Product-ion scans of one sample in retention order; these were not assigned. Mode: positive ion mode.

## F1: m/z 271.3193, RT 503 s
85.1018, 96
151.1071, 100
200.1988, 63

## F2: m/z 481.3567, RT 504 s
135.1189, 11
142.1681, 5
175.1285, 9
199.1064, 6
200.1791, 6
221.1850, 10
289.2044, 11
303.0884, 6
311.3003, 16
312.2586, 8
445.4016, 7
461.3980, 7
463.4084, 6
479.2523, 16
479.3683, 7
479.5706, 7
481.3531, 100

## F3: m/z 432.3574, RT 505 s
98.1010, 10
98.9833, 100
109.0993, 18
110.1015, 17
125.1335, 7
127.1087, 13
133.1000, 8
151.0772, 14
155.1470, 9
161.1288, 11
165.0589, 12
174.0065, 16
179.1078, 9
188.0883, 7
189.0905, 9
190.1232, 8
191.1026, 25
195.9874, 9
198.0125, 7
205.1200, 8
233.2015, 11
265.1467, 8
267.1634, 14
357.2290, 8
392.3133, 9
414.3440, 9
430.3312, 9
432.3564, 42

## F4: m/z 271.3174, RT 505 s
95.0815, 92
228.2280, 72
229.2375, 100
265.0189, 56

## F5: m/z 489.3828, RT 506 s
111.1156, 4
117.0930, 5
137.0930, 8
175.1369, 11
186.1490, 4
191.1770, 6
213.1497, 4
231.1945, 6
256.2376, 4
267.2167, 6
278.2830, 6
292.2996, 4
307.1866, 6
311.2917, 100
312.2959, 29
338.3239, 6
339.3203, 10
355.3257, 8
361.1923, 4
367.2789, 7
371.3602, 4
411.3291, 5
417.2575, 5
432.3538, 5
433.3432, 5
487.2404, 5
487.3207, 14
487.4500, 4

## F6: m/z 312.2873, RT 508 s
172.0961, 68
177.1256, 49
181.0890, 100
211.0707, 78
227.1983, 57
239.1482, 76
268.3007, 65
271.1614, 49
310.1297, 78
310.2902, 84

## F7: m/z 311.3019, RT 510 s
81.0691, 90
86.0573, 69
95.0858, 75
109.1009, 100
147.1219, 31
166.0837, 65
177.1102, 40
212.8104, 38
228.1795, 54
293.2079, 54
309.3096, 35
309.3375, 60

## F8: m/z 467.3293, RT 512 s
81.0735, 1
95.0832, 1
98.9814, 2
109.0985, 1
151.1481, 1
155.0052, 1
173.0807, 1
187.1405, 1
189.1633, 1
195.1202, 2
215.1760, 1
227.2157, 2
229.0438, 1
229.2076, 1
268.1177, 1
283.0692, 1
329.3154, 1
349.3347, 1
361.2086, 1
405.3299, 1
421.1415, 1
446.3576, 1
447.4006, 6
448.4082, 4
449.3899, 1
464.2030, 1
464.3835, 2
467.3348, 100

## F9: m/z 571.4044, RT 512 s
81.0304, 11
86.0591, 6
87.0435, 4
115.1114, 16
117.0891, 14
121.9533, 3
173.1502, 32
174.1550, 3
175.1323, 4
185.1098, 3
185.1361, 7
202.1397, 3
212.1781, 3
214.1544, 11
227.2007, 5
228.2002, 4
231.1969, 5
233.1754, 6
243.1720, 5
255.2266, 3
283.2575, 3
371.2411, 3
391.3596, 3
413.8915, 3
463.3596, 3
568.5692, 3
569.4023, 100
571.4108, 14

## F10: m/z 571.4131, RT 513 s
81.0291, 13
86.0599, 6
99.0799, 8
101.0928, 4
108.0872, 5
115.1092, 31
117.0736, 5
117.0909, 8
159.1561, 4
173.1519, 47
174.1507, 6
175.0971, 4
185.1325, 22
214.1544, 29
227.1958, 16
231.1923, 21
233.1750, 10
243.1784, 10
263.1798, 4
275.1064, 6
289.2348, 5
291.2213, 4
312.2221, 4
371.2383, 4
487.3239, 6
568.3813, 6
569.4022, 100
571.4133, 23

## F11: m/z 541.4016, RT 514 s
87.0441, 7
101.0579, 3
131.0338, 5
131.0718, 3
135.1144, 3
142.0259, 7
191.7744, 3
197.1531, 4
199.1360, 9
199.1724, 3
200.1703, 4
216.1240, 3
250.9658, 3
259.1497, 3
261.1698, 3
273.2421, 5
283.2604, 9
283.2897, 3
284.2914, 7
299.2211, 4
311.2950, 5
325.1974, 3
367.2975, 4
395.2982, 5
538.5206, 3
539.3871, 15
539.5471, 4
541.4077, 100

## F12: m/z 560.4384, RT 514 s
86.0581, 18
99.0800, 25
101.0950, 15
115.0729, 16
115.1114, 52
116.1106, 7
117.0671, 9
117.0897, 100
130.0817, 8
131.0948, 12
137.1037, 20
160.1405, 9
173.1532, 32
175.1322, 53
177.1160, 6
199.1324, 11
203.1615, 10
232.1803, 7
233.1716, 47
262.2018, 7
291.2184, 9
311.2871, 7
312.2961, 6
347.2836, 10
407.3003, 7
557.3900, 17
557.4353, 30
558.4441, 16

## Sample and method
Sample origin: Homo sapiens
Instrument: maXis
Study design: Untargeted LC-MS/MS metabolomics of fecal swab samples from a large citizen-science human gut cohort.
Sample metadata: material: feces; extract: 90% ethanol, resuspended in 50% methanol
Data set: AmericanGut3K dataset
Keywords: Fecal
